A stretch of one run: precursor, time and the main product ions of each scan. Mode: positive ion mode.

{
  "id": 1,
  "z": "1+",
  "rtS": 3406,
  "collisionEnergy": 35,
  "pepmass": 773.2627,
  "mz": [271.0764, 313.2693, 433.1304, 611.3663, 755.3628],
  "intensity": [100, 4, 48, 21, 3]
}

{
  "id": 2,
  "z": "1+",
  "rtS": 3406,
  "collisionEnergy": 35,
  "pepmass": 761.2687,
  "mz": [527.2068, 567.4338, 595.3791, 612.2452, 613.3853, 630.7373, 631.3545, 685.5110, 724.5701, 725.3697, 742.5187, 743.4940],
  "intensity": [5, 4, 16, 11, 100, 5, 19, 5, 13, 63, 26, 95]
}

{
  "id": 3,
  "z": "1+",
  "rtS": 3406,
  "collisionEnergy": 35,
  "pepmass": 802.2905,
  "mz": [275.2437, 276.2413, 346.2775, 347.3282, 380.2363, 490.3207, 491.3497, 508.4399, 509.3136, 510.3705, 578.3156, 579.3843, 595.2178, 636.3356, 637.4761, 653.4149, 654.4359, 655.4254, 671.3885, 672.3287, 673.5854, 708.4271, 725.3705, 726.2908, 765.7581, 766.4884, 783.4953, 784.4003],
  "intensity": [8, 3, 8, 3, 4, 5, 6, 4, 6, 5, 8, 6, 4, 21, 6, 21, 100, 21, 24, 24, 5, 5, 5, 6, 6, 12, 19, 74]
}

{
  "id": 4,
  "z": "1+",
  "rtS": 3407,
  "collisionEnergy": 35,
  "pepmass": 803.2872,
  "mz": [259.1976, 275.2767, 347.2825, 381.1876, 455.3550, 491.4043, 493.4532, 509.4084, 551.3703, 579.3107, 597.3563, 636.3884, 637.4330, 654.3632, 655.4207, 672.5377, 673.3852, 709.4122, 727.4724, 766.6026, 767.5444, 784.3947, 785.3859],
  "intensity": [3, 7, 8, 3, 4, 8, 3, 10, 4, 12, 4, 4, 23, 23, 100, 8, 20, 4, 6, 5, 14, 21, 70]
}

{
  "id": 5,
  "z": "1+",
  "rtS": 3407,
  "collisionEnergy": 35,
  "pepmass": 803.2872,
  "mz": [275.2395, 347.2026, 381.2254, 455.3315, 477.1962, 491.3176, 509.2900, 511.2614, 551.3984, 579.3476, 597.4213, 637.4345, 655.3612, 656.4805, 673.3593, 709.3259, 727.3158, 767.4276, 785.3705, 786.3285],
  "intensity": [5, 9, 4, 3, 3, 8, 7, 3, 3, 11, 5, 20, 100, 8, 28, 4, 6, 14, 82, 7]
}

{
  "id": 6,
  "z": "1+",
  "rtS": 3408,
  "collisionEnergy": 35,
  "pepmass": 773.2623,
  "mz": [271.0964, 433.1523, 611.4468, 754.7216, 755.4794],
  "intensity": [100, 55, 19, 4, 4]
}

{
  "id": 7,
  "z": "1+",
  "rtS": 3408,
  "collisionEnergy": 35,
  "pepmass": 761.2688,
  "mz": [491.3844, 509.3663, 527.3215, 567.3913, 595.3239, 612.5014, 613.3559, 630.2952, 631.3688, 685.4965, 724.5699, 725.4191, 742.6351, 743.3749],
  "intensity": [3, 3, 5, 5, 19, 15, 100, 4, 25, 6, 13, 71, 32, 97]
}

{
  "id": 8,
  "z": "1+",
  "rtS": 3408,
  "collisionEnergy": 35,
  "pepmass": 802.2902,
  "mz": [275.2111, 346.1096, 380.3052, 419.3000, 490.3362, 491.3063, 508.3439, 509.3254, 510.2303, 526.4088, 578.2968, 579.3726, 595.2116, 596.6126, 636.3655, 637.3921, 653.6406, 654.4691, 655.3579, 671.3543, 672.4113, 673.4177, 708.5303, 725.2985, 726.2303, 740.2128, 765.7518, 766.4601, 783.4080, 784.4705],
  "intensity": [7, 6, 5, 3, 5, 8, 4, 4, 5, 4, 12, 11, 5, 5, 22, 6, 36, 100, 23, 38, 37, 8, 4, 9, 6, 4, 4, 13, 21, 88]
}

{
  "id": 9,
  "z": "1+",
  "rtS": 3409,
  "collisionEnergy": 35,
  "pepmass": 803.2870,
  "mz": [259.2163, 275.1285, 347.1849, 381.1855, 455.2701, 491.1697, 493.3597, 509.3388, 551.2998, 579.3686, 597.3221, 636.7534, 637.5091, 654.3327, 655.3706, 672.2650, 673.3541, 709.4427, 727.4238, 766.5338, 767.5092, 784.5385, 785.4012],
  "intensity": [4, 5, 5, 5, 4, 8, 4, 7, 6, 16, 4, 5, 18, 19, 100, 9, 27, 4, 10, 3, 16, 24, 66]
}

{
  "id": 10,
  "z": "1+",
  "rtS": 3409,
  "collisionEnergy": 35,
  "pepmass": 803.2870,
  "mz": [259.1941, 275.2339, 347.2863, 455.3152, 491.3975, 493.3604, 509.3174, 511.2997, 551.3643, 579.3023, 597.2914, 637.4240, 655.4034, 656.3281, 673.3708, 674.4296, 709.3365, 727.3056, 767.4131, 785.3677, 786.4148],
  "intensity": [4, 5, 9, 4, 7, 3, 6, 3, 4, 14, 6, 18, 100, 12, 27, 3, 4, 8, 12, 81, 10]
}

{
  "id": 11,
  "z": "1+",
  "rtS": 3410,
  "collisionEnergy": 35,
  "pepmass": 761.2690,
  "mz": [527.3388, 567.4717, 595.3468, 613.3109, 630.4023, 631.2976, 685.4163, 724.5864, 725.5090, 742.4438, 743.4659],
  "intensity": [5, 5, 17, 87, 3, 21, 5, 8, 50, 14, 100]
}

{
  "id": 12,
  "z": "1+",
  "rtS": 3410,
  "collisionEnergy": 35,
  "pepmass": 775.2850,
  "mz": [271.0975, 272.1683, 433.1718, 434.1469, 573.4020, 577.3445, 591.4183, 594.6927, 595.4238, 609.4553, 612.2236, 613.3810, 626.7499, 627.4035, 638.6507, 639.5217, 645.3334, 667.1564, 681.5958, 699.4619, 707.4121, 721.3037, 725.4567, 738.6868, 739.3687, 742.5207, 743.3188, 756.5187, 757.3738],
  "intensity": [32, 24, 12, 17, 3, 5, 9, 6, 27, 10, 14, 11, 20, 51, 9, 15, 25, 3, 5, 17, 3, 13, 24, 7, 19, 7, 40, 28, 100]
}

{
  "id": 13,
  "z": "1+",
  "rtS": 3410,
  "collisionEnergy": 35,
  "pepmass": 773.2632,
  "mz": [271.0772, 313.1038, 433.2072, 593.1793, 611.3833, 754.3159, 755.2429],
  "intensity": [100, 4, 51, 5, 16, 4, 10]
}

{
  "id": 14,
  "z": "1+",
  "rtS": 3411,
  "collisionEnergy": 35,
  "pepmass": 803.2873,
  "mz": [259.2742, 275.2236, 277.0931, 347.2441, 381.3133, 455.3755, 491.3505, 493.3982, 509.2527, 527.3181, 550.8777, 578.5455, 579.3576, 597.4160, 636.5826, 637.4651, 654.5219, 655.3875, 672.2283, 673.3524, 709.4376, 727.4250, 766.5889, 767.5290, 784.3857, 785.4084],
  "intensity": [5, 6, 3, 8, 3, 6, 6, 5, 6, 4, 4, 6, 20, 6, 5, 17, 33, 100, 11, 32, 5, 11, 4, 11, 26, 78]
}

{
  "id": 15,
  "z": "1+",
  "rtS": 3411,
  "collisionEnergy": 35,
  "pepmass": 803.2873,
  "mz": [259.2843, 275.2629, 347.1849, 381.1558, 455.2504, 491.2921, 493.3536, 509.3406, 511.2881, 551.3776, 579.3470, 597.3617, 637.3593, 655.4102, 656.4343, 673.3763, 674.3517, 709.3350, 727.3763, 767.3908, 785.3891, 786.4855],
  "intensity": [4, 4, 8, 4, 4, 6, 6, 6, 3, 4, 17, 7, 18, 100, 13, 33, 4, 5, 9, 12, 91, 12]
}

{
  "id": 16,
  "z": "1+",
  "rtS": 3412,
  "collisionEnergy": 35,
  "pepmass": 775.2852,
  "mz": [271.1377, 272.1840, 433.2484, 434.1409, 447.3324, 465.3112, 577.4611, 591.1737, 595.2167, 609.3795, 612.3163, 613.4147, 626.4586, 627.4324, 638.3158, 639.4164, 645.3727, 699.4731, 721.2216, 724.5120, 725.3482, 738.4245, 739.3429, 742.4691, 743.2815, 756.7504, 757.4981],
  "intensity": [14, 8, 6, 6, 3, 3, 7, 4, 28, 11, 5, 11, 8, 58, 4, 20, 20, 13, 13, 4, 27, 3, 22, 7, 34, 35, 100]
}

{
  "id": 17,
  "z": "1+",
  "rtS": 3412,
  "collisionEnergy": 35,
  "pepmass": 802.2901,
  "mz": [259.2009, 275.2602, 346.2540, 419.2641, 475.7949, 490.2111, 491.3884, 492.3504, 509.4315, 510.3007, 525.8068, 550.3791, 551.3557, 577.2081, 578.2888, 579.4328, 595.2355, 596.3401, 597.5109, 636.3798, 637.4489, 653.3667, 654.4069, 655.3464, 671.3080, 672.3672, 673.3799, 707.2872, 708.3748, 725.2650, 726.4252, 766.3125, 783.4277, 784.4077],
  "intensity": [6, 9, 7, 5, 3, 4, 6, 4, 7, 4, 4, 4, 4, 4, 15, 9, 6, 9, 5, 17, 6, 29, 100, 29, 40, 38, 7, 4, 7, 8, 15, 21, 30, 94]
}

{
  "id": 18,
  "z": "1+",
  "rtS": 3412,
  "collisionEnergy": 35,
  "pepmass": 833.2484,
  "mz": [271.0859, 433.1568, 519.1853, 585.3213, 815.1728],
  "intensity": [63, 9, 100, 5, 4]
}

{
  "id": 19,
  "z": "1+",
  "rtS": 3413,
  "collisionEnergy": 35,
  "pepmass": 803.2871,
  "mz": [259.1359, 275.2175, 347.2816, 455.4065, 491.4105, 493.2228, 509.2962, 527.4501, 551.4969, 569.4850, 578.7144, 579.4686, 597.3159, 636.3968, 637.3840, 654.5240, 655.3860, 672.3331, 673.3561, 709.4149, 727.4091, 767.5144, 784.5219, 785.5048],
  "intensity": [4, 7, 8, 5, 5, 5, 7, 3, 6, 5, 7, 17, 7, 3, 18, 24, 100, 9, 33, 5, 8, 11, 31, 74]
}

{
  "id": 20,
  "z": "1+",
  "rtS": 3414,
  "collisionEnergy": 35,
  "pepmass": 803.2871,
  "mz": [259.2227, 275.2546, 347.2161, 381.2299, 455.2792, 491.3853, 493.4312, 509.3763, 551.3622, 579.3552, 597.3280, 637.4011, 655.3655, 656.4620, 673.3212, 674.2963, 709.3823, 727.3431, 767.4173, 785.4044, 786.5151],
  "intensity": [5, 4, 7, 4, 4, 5, 3, 5, 3, 17, 6, 16, 100, 15, 31, 5, 5, 9, 11, 85, 14]
}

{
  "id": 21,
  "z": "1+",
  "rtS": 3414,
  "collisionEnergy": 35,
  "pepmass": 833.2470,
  "mz": [271.1595, 433.1244, 519.2054, 585.4592],
  "intensity": [62, 12, 100, 6]
}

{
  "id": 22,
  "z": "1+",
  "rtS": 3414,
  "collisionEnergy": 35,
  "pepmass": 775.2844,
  "mz": [271.1047, 272.1095, 433.1032, 434.2913, 577.4575, 591.3781, 595.2504, 609.4920, 612.4597, 613.4000, 626.4346, 627.3116, 639.4687, 644.5708, 645.3455, 699.4338, 721.2543, 724.5619, 725.4124, 739.2990, 743.3002, 756.4404, 757.4338],
  "intensity": [8, 6, 4, 4, 8, 4, 33, 10, 3, 9, 4, 44, 16, 4, 19, 10, 10, 4, 23, 18, 43, 23, 100]
}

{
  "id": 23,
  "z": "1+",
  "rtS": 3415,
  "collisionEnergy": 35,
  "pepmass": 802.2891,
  "mz": [259.2083, 275.2516, 301.2188, 346.3555, 419.4673, 491.2592, 493.2755, 508.3427, 509.3288, 510.3498, 526.5205, 550.5869, 567.2267, 578.3486, 579.3184, 584.4038, 595.2321, 596.3242, 597.3970, 636.3625, 637.3502, 653.5977, 654.3913, 655.4970, 671.4216, 672.3729, 673.4517, 725.3300, 726.4433, 766.4763, 783.5971, 784.4674],
  "intensity": [3, 6, 3, 5, 7, 6, 5, 6, 6, 3, 3, 5, 3, 11, 10, 5, 6, 5, 5, 16, 5, 27, 100, 27, 38, 41, 4, 6, 14, 12, 35, 91]
}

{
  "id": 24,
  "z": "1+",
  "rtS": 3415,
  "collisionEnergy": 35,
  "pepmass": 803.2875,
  "mz": [259.1992, 275.1584, 347.2090, 455.2131, 491.3629, 493.4085, 509.1846, 551.3427, 578.3434, 579.3376, 597.2967, 636.4170, 637.4482, 654.3220, 655.3989, 672.5520, 673.4088, 709.4852, 727.4000, 767.4843, 784.4793, 785.4786],
  "intensity": [4, 5, 6, 4, 6, 4, 6, 4, 3, 15, 8, 4, 15, 18, 100, 11, 25, 4, 8, 9, 28, 66]
}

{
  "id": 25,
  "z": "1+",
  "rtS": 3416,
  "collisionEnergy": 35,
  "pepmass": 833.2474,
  "mz": [271.0812, 433.1978, 519.2392, 585.3434],
  "intensity": [63, 11, 100, 7]
}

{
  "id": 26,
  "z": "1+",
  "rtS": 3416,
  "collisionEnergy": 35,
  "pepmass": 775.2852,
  "mz": [271.0823, 433.1810, 577.4000, 591.3679, 595.2572, 609.4107, 613.3397, 626.7060, 627.4673, 638.9230, 639.5919, 645.4246, 699.4402, 721.3127, 724.2484, 725.4160, 739.3323, 743.3289, 757.2509],
  "intensity": [5, 4, 4, 6, 19, 7, 8, 8, 35, 6, 9, 13, 7, 7, 3, 24, 10, 28, 100]
}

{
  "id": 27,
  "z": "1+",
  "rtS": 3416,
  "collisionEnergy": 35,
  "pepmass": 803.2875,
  "mz": [259.3106, 275.2325, 347.2079, 381.2346, 455.3728, 491.3408, 493.3061, 509.3969, 527.3293, 551.3889, 579.3528, 597.2712, 637.3818, 638.4609, 655.3908, 656.3804, 673.3361, 674.5034, 709.3766, 727.3058, 767.3642, 785.3802, 786.4211],
  "intensity": [4, 4, 6, 4, 4, 6, 3, 5, 3, 4, 14, 7, 16, 4, 100, 18, 36, 5, 7, 9, 11, 91, 17]
}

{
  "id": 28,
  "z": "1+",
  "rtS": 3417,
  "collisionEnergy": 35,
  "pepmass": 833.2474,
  "mz": [271.1143, 433.1711, 519.2068, 520.2317, 585.2939],
  "intensity": [55, 8, 100, 8, 4]
}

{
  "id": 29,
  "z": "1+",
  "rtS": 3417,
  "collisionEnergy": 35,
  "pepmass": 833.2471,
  "mz": [271.1020, 433.2206, 519.2253, 585.3338],
  "intensity": [60, 9, 100, 6]
}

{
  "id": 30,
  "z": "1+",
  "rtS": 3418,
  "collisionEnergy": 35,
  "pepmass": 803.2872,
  "mz": [259.2305, 275.1627, 277.2431, 347.2940, 381.2924, 455.2635, 491.4285, 493.2325, 509.3754, 527.4027, 551.3091, 578.5698, 579.4234, 596.5981, 597.5079, 636.5203, 637.4062, 654.3428, 655.4005, 672.5315, 673.4763, 708.5705, 709.3843, 726.4915, 727.4101, 766.5597, 767.5120, 784.3749, 785.4153],
  "intensity": [6, 6, 3, 6, 4, 5, 4, 6, 6, 3, 5, 5, 16, 3, 7, 4, 20, 28, 100, 19, 27, 3, 6, 4, 11, 4, 13, 31, 89]
}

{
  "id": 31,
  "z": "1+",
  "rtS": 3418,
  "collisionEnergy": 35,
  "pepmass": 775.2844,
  "mz": [271.1852, 272.1195, 277.1977, 577.3928, 591.3430, 594.8159, 595.4535, 609.4084, 612.8085, 613.4368, 626.2330, 627.3936, 638.4000, 639.4479, 645.2271, 699.5226, 721.3374, 724.4857, 725.4719, 738.6044, 739.4526, 742.5011, 743.3182, 756.5844, 757.3920],
  "intensity": [5, 3, 4, 4, 4, 4, 22, 9, 5, 8, 5, 53, 4, 16, 20, 8, 10, 4, 28, 4, 14, 5, 34, 26, 100]
}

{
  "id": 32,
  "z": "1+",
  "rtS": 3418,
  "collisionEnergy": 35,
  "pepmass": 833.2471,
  "mz": [271.1085, 272.1810, 433.2073, 475.2719, 519.2065, 520.2215, 585.3693, 815.4794],
  "intensity": [55, 4, 9, 3, 100, 13, 5, 3]
}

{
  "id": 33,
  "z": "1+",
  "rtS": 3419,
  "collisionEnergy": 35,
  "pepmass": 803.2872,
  "mz": [259.1931, 275.1225, 347.2360, 381.2888, 455.3172, 491.3160, 493.4231, 509.4130, 551.4907, 579.3015, 580.2620, 597.3041, 637.3970, 638.4991, 655.3325, 656.4233, 672.7713, 673.3928, 674.4194, 709.4480, 727.3912, 767.3740, 768.3574, 785.3793, 786.4030],
  "intensity": [4, 4, 7, 3, 4, 5, 3, 5, 3, 17, 3, 8, 17, 6, 93, 27, 3, 32, 8, 5, 10, 10, 4, 100, 25]
}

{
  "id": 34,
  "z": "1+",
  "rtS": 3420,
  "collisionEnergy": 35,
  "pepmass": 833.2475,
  "mz": [271.0882, 433.1425, 519.2428, 585.2206],
  "intensity": [62, 10, 100, 5]
}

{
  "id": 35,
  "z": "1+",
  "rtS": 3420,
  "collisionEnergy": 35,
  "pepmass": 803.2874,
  "mz": [259.1487, 275.1727, 347.3008, 363.2404, 455.3271, 491.3734, 493.3738, 509.3862, 511.3649, 527.3552, 551.4882, 579.4071, 597.2828, 636.5027, 637.5134, 653.9139, 654.6993, 655.4258, 672.4531, 673.4316, 709.4841, 726.5889, 727.5232, 766.3549, 767.4518, 784.4174, 785.4036],
  "intensity": [5, 6, 7, 3, 4, 8, 6, 8, 4, 4, 4, 14, 8, 4, 19, 6, 38, 90, 17, 33, 6, 4, 10, 5, 12, 31, 100]
}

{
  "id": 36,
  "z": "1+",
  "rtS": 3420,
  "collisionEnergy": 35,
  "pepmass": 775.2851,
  "mz": [271.1390, 272.1890, 595.4688, 609.4432, 613.2361, 626.5770, 627.4980, 638.8466, 639.4542, 644.5607, 645.4318, 681.2849, 699.5275, 721.3868, 724.4330, 725.4160, 738.5600, 739.3871, 743.2338, 756.3342, 757.3200],
  "intensity": [3, 3, 16, 10, 8, 7, 45, 3, 17, 5, 14, 3, 10, 9, 4, 26, 5, 6, 38, 14, 100]
}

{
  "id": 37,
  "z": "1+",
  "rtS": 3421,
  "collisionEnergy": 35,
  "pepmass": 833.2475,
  "mz": [271.0896, 272.0980, 433.1698, 519.2044, 520.1993, 585.2962],
  "intensity": [56, 4, 8, 100, 10, 5]
}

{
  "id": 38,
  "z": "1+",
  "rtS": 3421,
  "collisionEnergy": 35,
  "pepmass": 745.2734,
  "mz": [449.2635, 493.3328, 597.2400, 614.3107, 615.4688, 651.2415, 668.3829, 669.4247, 726.4976, 727.3591],
  "intensity": [4, 5, 69, 11, 15, 6, 4, 5, 22, 100]
}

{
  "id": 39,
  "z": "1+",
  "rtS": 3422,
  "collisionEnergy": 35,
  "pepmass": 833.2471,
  "mz": [271.1668, 433.1956, 519.2144, 585.3707, 815.3331],
  "intensity": [64, 10, 100, 4, 4]
}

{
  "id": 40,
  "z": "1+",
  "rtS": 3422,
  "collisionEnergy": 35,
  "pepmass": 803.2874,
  "mz": [259.3279, 275.2296, 347.3087, 381.3757, 455.2959, 477.1962, 491.4569, 493.3941, 509.4642, 511.4267, 527.3121, 578.3747, 579.4219, 597.3135, 637.3878, 654.5846, 655.4479, 671.6765, 672.4359, 673.3013, 709.4473, 726.5793, 727.5025, 766.5453, 767.4658, 784.3843, 785.4106],
  "intensity": [5, 6, 7, 3, 5, 3, 10, 5, 7, 6, 3, 5, 14, 8, 23, 32, 100, 4, 27, 35, 4, 7, 5, 5, 10, 34, 95]
}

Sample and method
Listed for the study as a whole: Petroselinum crispum, blank sample
Instrument: LTQ-FT (Thermo Fisher Scientific)
Run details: organism: Petroselinum crispum; cultivar: Paramount; tissue: root
Title: LC-MS analysis of parsley
